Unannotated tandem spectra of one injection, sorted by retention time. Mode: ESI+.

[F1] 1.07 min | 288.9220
90.976	348
109.962	115
171.138	999
202.078	42
220.935	561

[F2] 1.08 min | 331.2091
80.948	699
145.187	186
202.078	51
233.900	165
331.210	999

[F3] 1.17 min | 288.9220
90.976	345
112.115	106
171.138	999
202.078	36
220.935	777

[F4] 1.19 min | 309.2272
69.729	437
80.948	976
84.499	417
92.428	463
97.532	456
173.443	999
202.078	141
245.425	391
306.312	481

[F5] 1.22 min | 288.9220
90.976	345
171.138	999
202.078	28
220.934	573

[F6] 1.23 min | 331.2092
80.947	955
202.078	70
331.210	999

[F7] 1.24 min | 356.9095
64.572	511
90.830	463
90.976	999
119.406	442
173.446	879
191.955	476
202.078	154

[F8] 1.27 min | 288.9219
78.917	99
90.976	321
158.964	101
171.138	999
202.078	37
220.935	552

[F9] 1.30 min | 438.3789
109.076	508
114.883	565
147.100	808
147.113	641
202.078	204
239.148	999
280.292	596
305.141	623
407.089	627

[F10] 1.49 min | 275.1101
80.947	244
147.100	105
202.078	41
215.089	300
275.110	999

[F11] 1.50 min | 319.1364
80.948	368
202.078	79
220.010	264
319.136	999

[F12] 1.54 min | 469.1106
124.031	796
202.078	316
219.781	918
235.142	999
317.052	826
362.334	844
447.537	959

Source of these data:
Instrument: Orbitrap ID-X
Method: reverse phase, positive mode, MS/MS without DDA, Orbitrap ID-X
Run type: pooled QC
Dataset: Komagataella phaffii lipids RP IDX
Tags: yeast, RP, lipids
